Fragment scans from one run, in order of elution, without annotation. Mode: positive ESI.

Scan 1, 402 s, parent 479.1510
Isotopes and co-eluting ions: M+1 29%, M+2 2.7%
Very strong | 97.0112
Medium | 479.1516

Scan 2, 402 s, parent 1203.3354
Very strong | 239.0952, 299.0622, 359.0291
Strong | 149.0452, 167.0556, 225.0434, 285.0097, 300.0632, 355.0697, 360.0276

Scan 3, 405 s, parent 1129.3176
Very strong | 239.0952, 299.0620, 355.0700, 359.0289
Strong | 91.0580, 167.0557, 225.0431, 285.0099, 300.0621, 356.0705

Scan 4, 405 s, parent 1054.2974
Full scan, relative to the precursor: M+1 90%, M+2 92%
Very strong | 239.0953, 299.0623, 355.0704, 359.0290
Strong | 73.0475, 91.0580, 149.0453, 167.0557, 225.0433, 285.0100

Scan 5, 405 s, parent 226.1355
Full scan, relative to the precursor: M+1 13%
Very strong | 226.1357
Weak | 94.0657, 151.0877, 180.1749, 208.1240

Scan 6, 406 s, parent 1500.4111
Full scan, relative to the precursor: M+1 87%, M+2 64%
Very strong | 239.0953, 299.0622, 355.0704
Strong | 149.0452, 167.0558, 221.0850, 225.0434, 359.0276
Medium | 285.0105, 300.0637

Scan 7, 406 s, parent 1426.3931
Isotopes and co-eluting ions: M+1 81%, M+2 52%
Very strong | 225.0431, 239.0953, 299.0622, 359.0297
Strong | 149.0452, 167.0557, 221.0848, 300.0627, 355.0709
Medium | 285.0093

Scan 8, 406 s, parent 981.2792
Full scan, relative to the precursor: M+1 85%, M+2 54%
Very strong | 167.0556, 239.0955, 299.0619, 359.0291
Strong | 73.0475, 91.0579, 225.0431, 300.0625, 355.0706, 360.0296

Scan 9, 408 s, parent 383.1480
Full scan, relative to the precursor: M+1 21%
Very strong | 383.1480
Strong | 343.1355
Medium | 363.1420
Weak | 81.0706, 109.1016, 215.2462

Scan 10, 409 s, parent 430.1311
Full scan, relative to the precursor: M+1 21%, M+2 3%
Very strong | 97.0111
Medium | 430.1316

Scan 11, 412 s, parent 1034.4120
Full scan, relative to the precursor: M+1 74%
Very strong | 135.0807, 255.1018, 295.1332
Strong | 251.1433, 973.3947
Medium | 211.1114, 345.1845, 509.1988, 549.2268, 879.3582

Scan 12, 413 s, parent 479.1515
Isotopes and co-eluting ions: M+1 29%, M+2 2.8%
Very strong | 97.0112
Medium | 479.1519

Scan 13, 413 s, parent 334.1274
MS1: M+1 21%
Very strong | 294.1151, 314.1213
Strong | 334.1277

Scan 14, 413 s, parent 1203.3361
Very strong | 239.0953, 299.0620, 359.0285
Strong | 149.0452, 167.0557, 225.0432, 285.0100, 300.0620, 355.0702, 360.0294

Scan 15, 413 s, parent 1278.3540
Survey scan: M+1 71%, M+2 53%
Very strong | 239.0951, 299.0623, 359.0294
Strong | 149.0450, 167.0555, 221.0847, 225.0437, 285.0092, 300.0620, 355.0700

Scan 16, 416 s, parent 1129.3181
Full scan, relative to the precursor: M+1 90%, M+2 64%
Very strong | 225.0433, 239.0952, 299.0619, 355.0705, 359.0289
Strong | 91.0580, 167.0557, 285.0101, 356.0706, 360.0301

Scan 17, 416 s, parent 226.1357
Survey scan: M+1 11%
Very strong | 226.1359
Weak | 151.0883, 208.1252

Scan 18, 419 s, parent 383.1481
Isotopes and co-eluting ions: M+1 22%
Very strong | 383.1483
Strong | 343.1357
Medium | 363.1419
Weak | 109.1016, 210.0901

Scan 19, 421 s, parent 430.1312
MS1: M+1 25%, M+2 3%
Very strong | 97.0112
Medium | 430.1315

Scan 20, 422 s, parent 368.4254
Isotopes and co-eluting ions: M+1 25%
Very strong | 368.4255
Weak | 60.0816

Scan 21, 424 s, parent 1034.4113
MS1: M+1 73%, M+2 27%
Very strong | 135.0806, 255.1018, 295.1330
Strong | 251.1434, 973.3954
Medium | 211.1124, 509.1967, 549.2291, 625.2588, 839.3211

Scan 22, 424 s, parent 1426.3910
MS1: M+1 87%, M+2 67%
Very strong | 225.0431, 239.0954, 299.0621, 359.0283
Strong | 149.0448, 167.0556, 221.0845, 285.0100, 300.0627, 355.0696

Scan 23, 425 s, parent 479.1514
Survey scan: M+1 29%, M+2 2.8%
Very strong | 97.0112
Medium | 479.1512

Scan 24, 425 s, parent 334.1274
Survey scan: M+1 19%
Very strong | 294.1151, 314.1213
Strong | 334.1276

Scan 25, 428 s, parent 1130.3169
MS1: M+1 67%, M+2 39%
Very strong | 239.0952, 299.0620, 355.0703, 359.0289
Strong | 91.0579, 149.0453, 167.0556, 221.0848, 225.0433, 285.0095

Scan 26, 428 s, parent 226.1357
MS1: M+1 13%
Very strong | 226.1358
Weak | 151.0879, 208.1252

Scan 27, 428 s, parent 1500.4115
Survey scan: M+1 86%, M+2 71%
Very strong | 225.0435, 239.0954, 299.0617
Strong | 149.0449, 167.0556, 285.0112, 300.0628, 355.0703, 359.0285
Medium | 221.0851

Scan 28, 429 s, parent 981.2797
Very strong | 239.0955, 299.0620, 359.0295
Strong | 73.0476, 91.0580, 167.0557, 225.0433, 300.0631, 355.0701, 360.0304

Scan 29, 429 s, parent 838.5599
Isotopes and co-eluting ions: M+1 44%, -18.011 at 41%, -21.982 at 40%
Very strong | 184.0736
Medium | 86.0971

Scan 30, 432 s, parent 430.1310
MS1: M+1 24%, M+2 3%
Very strong | 97.0112
Medium | 430.1314

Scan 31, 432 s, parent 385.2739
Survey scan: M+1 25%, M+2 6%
Very strong | 67.0550, 79.0549, 81.0705, 91.0548, 93.0704, 105.0704, 385.2781
Strong | 95.0861, 119.0859, 131.0859

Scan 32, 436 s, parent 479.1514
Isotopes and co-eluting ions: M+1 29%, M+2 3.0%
Very strong | 97.0112
Medium | 479.1516

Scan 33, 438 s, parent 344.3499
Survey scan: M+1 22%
Very strong | 344.3503
Weak | 241.2357

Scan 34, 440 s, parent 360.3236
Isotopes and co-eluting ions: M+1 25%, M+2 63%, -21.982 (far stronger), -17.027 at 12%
Very strong | 360.3205
Weak | 53.0722, 60.9246, 69.0705, 69.0844, 91.0548, 171.1168, 210.8952, 241.2360, 268.2989

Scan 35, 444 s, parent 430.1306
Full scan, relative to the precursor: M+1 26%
Very strong | 97.0112
Medium | 430.1312

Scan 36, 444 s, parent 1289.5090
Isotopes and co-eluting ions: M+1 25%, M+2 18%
Very strong | 135.0807, 295.1333, 1228.4961
Strong | 251.1433, 255.1019
Medium | 136.0840, 215.1045, 252.1468, 256.1055, 296.1368

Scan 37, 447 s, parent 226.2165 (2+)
Very strong | 226.2168
Strong | 69.0706, 191.1797
Medium | 83.0862, 95.0861, 97.1017, 111.1172, 114.0918, 135.1169, 209.1903

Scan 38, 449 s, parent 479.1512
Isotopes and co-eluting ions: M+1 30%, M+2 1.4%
Very strong | 97.0112
Medium | 479.1525

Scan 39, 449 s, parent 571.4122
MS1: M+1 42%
Very strong | 571.4130
Medium | 479.3511
Weak | 60.9239, 195.1363, 213.1469, 353.2449, 367.2598, 383.2940, 465.3320, 541.3691

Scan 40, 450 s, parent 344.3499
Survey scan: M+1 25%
Very strong | 344.3504
Weak | 216.7755

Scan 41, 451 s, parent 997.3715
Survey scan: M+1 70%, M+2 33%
Very strong | 997.3741
Medium | 83.0866, 86.0971, 89.0602, 109.1014, 120.9891, 184.0725, 674.4246, 702.8203, 934.6806

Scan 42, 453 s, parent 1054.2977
Very strong | 239.0953, 299.0622, 355.0706, 359.0291
Strong | 73.0475, 91.0580, 149.0450, 167.0557, 225.0434, 285.0104

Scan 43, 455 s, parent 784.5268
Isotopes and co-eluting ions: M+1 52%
Very strong | 184.0736
Medium | 86.0972

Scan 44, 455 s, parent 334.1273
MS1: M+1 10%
Very strong | 294.1152, 314.1213
Strong | 334.1277

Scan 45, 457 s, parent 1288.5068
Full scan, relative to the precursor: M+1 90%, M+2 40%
Very strong | 135.0807, 295.1331, 1227.4921
Strong | 251.1435, 255.1017
Medium | 211.1120, 215.9451, 345.1839, 509.1980, 549.2284

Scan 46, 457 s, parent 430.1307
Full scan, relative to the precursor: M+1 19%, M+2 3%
Very strong | 97.0112
Medium | 430.1323

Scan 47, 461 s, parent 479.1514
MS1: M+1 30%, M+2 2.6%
Very strong | 97.0112
Medium | 479.1519

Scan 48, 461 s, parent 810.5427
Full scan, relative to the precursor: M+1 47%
Very strong | 184.0737
Medium | 86.0971

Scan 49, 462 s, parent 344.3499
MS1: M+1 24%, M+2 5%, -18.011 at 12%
Very strong | 344.3504
Weak | 60.9240, 240.2320, 241.2355

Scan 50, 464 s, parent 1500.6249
Very strong | 119.0859, 135.0807, 295.1333
Strong | 239.0944, 251.1433, 299.0619, 359.0289
Medium | 167.0557, 225.0432, 329.1903

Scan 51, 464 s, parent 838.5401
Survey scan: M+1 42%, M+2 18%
Very strong | 184.0737
Medium | 86.0971

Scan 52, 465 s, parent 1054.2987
Very strong | 239.0953, 299.0622, 355.0702
Strong | 73.0475, 91.0581, 167.0557, 221.0848, 225.0432, 285.0101, 359.0292

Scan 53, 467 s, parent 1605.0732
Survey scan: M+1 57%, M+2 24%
Very strong | 184.0736
Medium | 185.0771
Weak | 125.0001

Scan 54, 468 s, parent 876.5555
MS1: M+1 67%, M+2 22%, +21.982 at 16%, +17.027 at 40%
Very strong | 184.0736
Medium | 86.0970

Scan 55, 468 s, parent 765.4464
Very strong | 184.0736
Medium | 86.0971, 146.9819, 185.0771, 641.4546

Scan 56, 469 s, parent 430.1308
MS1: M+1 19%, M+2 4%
Very strong | 97.0112
Medium | 430.1314

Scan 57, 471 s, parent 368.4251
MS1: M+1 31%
Very strong | 368.4255
Weak | 60.0814, 344.9759, 353.2115

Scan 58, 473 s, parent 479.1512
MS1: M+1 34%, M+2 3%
Very strong | 97.0112
Medium | 479.1526

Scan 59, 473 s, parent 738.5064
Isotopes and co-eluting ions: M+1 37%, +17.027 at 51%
Very strong | 184.0736
Medium | 86.0970

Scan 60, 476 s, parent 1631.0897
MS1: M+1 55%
Very strong | 184.0736
Medium | 185.0772
Weak | 125.0001

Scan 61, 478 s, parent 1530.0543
Very strong | 184.0736

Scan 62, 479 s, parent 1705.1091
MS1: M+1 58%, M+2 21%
Very strong | 184.0737
Weak | 125.0001, 185.0772

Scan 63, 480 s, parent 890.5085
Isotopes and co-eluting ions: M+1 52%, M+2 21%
Very strong | 86.0971, 162.9560
Strong | 831.4408
Medium | 71.0735, 184.0735, 707.4490, 710.8788
Weak | 91.0550

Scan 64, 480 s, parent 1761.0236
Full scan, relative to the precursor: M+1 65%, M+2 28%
Very strong | 695.5046, 696.5079
Medium | 129.0706, 131.0857, 133.1013, 143.0858, 145.1014, 159.1168, 184.0734, 385.2747

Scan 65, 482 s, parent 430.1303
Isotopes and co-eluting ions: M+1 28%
Very strong | 97.0112
Medium | 430.1313

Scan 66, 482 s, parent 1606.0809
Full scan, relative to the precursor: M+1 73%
Very strong | 184.0737

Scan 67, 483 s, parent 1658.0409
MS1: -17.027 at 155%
Very strong | 184.0737

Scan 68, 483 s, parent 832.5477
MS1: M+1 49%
Very strong | 184.0736
Medium | 86.0971
Weak | 215.0214

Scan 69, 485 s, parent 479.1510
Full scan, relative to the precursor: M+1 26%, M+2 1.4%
Very strong | 97.0112
Medium | 479.1531

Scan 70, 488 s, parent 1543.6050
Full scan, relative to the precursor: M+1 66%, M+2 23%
Very strong | 135.0807, 295.1332, 1482.5906
Strong | 251.1434, 255.1019
Medium | 107.0496, 136.0839, 184.0735, 296.1367, 549.2279

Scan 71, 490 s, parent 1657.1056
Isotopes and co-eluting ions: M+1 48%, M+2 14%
Very strong | 184.0736
Medium | 185.0772

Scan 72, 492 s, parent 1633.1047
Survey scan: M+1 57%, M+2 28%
Very strong | 184.0736
Medium | 185.0772
Weak | 125.0002

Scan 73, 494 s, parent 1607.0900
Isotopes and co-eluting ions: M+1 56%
Very strong | 184.0736
Medium | 185.0770

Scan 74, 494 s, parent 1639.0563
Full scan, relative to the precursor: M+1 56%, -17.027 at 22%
Very strong | 184.0736
Medium | 185.0772
Weak | 125.0001

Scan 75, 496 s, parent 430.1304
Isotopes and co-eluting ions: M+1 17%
Very strong | 97.0112
Strong | 165.0912
Medium | 57.0707, 163.1119, 430.1317
Weak | 71.0862, 166.0944, 177.0913, 191.1068, 205.1226

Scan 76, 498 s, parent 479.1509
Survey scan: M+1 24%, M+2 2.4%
Very strong | 97.0112
Medium | 479.1524

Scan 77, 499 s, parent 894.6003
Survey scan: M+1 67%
Very strong | 184.0735
Medium | 86.0970

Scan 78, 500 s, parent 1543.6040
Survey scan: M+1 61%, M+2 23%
Very strong | 135.0807, 295.1331, 1482.5902
Strong | 184.0737, 251.1436, 255.1020
Medium | 107.0498, 252.1469, 296.1364, 549.2292

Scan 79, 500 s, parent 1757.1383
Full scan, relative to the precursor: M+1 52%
Very strong | 184.0736
Weak | 125.0002, 185.0771

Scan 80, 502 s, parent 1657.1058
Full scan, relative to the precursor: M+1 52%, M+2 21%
Very strong | 184.0736
Medium | 185.0772
Weak | 125.0001

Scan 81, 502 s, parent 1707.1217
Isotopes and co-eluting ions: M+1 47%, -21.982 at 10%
Very strong | 184.0735
Medium | 125.0001, 185.0771

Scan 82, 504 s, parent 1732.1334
Very strong | 184.0736
Weak | 125.0001

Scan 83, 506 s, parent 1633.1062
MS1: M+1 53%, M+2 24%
Very strong | 184.0736
Medium | 185.0771
Weak | 125.0001

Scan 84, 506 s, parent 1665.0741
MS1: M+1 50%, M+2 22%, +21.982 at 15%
Very strong | 184.0736
Medium | 185.0771
Weak | 125.0001

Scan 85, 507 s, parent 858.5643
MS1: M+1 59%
Very strong | 184.0736
Medium | 86.0971

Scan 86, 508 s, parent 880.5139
Very strong | 184.0736
Medium | 86.0971, 185.0771
Weak | 125.0001, 186.0780

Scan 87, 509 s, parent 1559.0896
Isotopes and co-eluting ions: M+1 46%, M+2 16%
Very strong | 184.0737
Medium | 185.0770

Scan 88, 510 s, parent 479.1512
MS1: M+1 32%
Very strong | 97.0112
Medium | 479.1526

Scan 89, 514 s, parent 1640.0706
Very strong | 184.0735
Medium | 804.5545

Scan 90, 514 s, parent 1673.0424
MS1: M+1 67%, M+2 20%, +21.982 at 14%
Very strong | 695.5043, 696.5076
Medium | 117.0703, 119.0859, 129.0703, 131.0857, 133.1016, 145.1015, 184.0733, 385.2730

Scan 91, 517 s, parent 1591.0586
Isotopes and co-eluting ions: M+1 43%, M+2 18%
Very strong | 184.0736
Medium | 185.0769

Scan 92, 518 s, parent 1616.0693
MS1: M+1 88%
Very strong | 184.0736
Medium | 780.5532
Weak | 125.0002

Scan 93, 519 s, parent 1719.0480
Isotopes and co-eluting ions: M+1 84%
Very strong | 695.5043
Strong | 184.0737
Medium | 119.0861, 131.0859, 133.1015, 145.1014, 696.5071
Weak | 129.0706, 159.1164, 385.2737

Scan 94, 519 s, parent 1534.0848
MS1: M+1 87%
Very strong | 184.0736

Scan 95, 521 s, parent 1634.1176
Very strong | 184.0736
Weak | 125.0001

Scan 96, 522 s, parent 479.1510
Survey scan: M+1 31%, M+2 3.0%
Very strong | 97.0112
Medium | 479.1521

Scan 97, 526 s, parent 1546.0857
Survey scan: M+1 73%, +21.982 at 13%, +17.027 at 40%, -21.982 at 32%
Very strong | 184.0735

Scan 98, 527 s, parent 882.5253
Very strong | 184.0736
Medium | 86.0970, 185.0771
Weak | 125.0001, 186.0779

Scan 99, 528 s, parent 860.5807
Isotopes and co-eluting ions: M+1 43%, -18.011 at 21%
Very strong | 184.0736
Medium | 86.0971

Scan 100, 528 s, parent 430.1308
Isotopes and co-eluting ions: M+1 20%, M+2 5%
Very strong | 97.0111
Strong | 165.0912
Medium | 163.1118, 430.1320
Weak | 57.0706, 205.1225

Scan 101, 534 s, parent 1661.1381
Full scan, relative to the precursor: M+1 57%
Very strong | 184.0736
Medium | 185.0772
Weak | 125.0001

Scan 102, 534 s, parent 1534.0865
Very strong | 184.0737

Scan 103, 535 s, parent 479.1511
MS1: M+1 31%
Very strong | 97.0112
Medium | 479.1519

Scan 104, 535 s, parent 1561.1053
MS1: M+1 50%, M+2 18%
Very strong | 184.0736
Medium | 185.0771

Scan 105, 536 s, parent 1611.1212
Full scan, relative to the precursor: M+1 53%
Very strong | 184.0736
Medium | 185.0772
Weak | 125.0002

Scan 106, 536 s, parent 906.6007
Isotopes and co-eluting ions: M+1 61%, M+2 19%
Very strong | 184.0736
Medium | 86.0971

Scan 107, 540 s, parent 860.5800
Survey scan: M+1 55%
Very strong | 184.0736
Medium | 86.0970

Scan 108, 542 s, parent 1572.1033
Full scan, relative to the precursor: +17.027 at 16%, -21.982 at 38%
Very strong | 184.0736

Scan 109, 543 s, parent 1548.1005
Very strong | 184.0736

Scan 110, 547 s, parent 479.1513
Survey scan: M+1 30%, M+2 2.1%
Very strong | 97.0112
Medium | 479.1523

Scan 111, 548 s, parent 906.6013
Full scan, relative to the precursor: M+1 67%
Very strong | 184.0736
Medium | 86.0971

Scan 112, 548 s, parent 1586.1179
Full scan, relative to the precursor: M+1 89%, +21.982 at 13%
Very strong | 184.0737

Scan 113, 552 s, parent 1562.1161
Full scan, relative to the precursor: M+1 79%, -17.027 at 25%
Very strong | 184.0736

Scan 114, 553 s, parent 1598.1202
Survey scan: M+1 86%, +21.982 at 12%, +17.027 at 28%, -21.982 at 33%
Very strong | 184.0736

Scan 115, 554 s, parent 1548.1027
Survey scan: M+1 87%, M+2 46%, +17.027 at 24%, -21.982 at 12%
Very strong | 184.0736

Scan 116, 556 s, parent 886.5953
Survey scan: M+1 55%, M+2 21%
Very strong | 184.0737
Medium | 86.0970

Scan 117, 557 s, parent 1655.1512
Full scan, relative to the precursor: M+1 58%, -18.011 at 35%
Very strong | 184.0737
Medium | 185.0773
Weak | 125.0002

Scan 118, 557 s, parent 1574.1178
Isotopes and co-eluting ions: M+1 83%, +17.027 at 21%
Very strong | 184.0737

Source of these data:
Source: Danio rerio
MS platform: Thermo Q Exactive HF-X Orbitrap
Preparation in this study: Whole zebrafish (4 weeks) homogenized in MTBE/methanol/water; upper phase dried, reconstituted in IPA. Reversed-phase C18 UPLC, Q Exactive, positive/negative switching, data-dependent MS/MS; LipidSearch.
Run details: method: reversed phase C18, positive/negative switching, lipidomics; material: muscle; genotype: tango2 mutant; time: 4 weeks; chromatography: Reversed phase; ACQUITY UPLC BEH C18 (100 x 2.1mm,1.7um)
Dataset: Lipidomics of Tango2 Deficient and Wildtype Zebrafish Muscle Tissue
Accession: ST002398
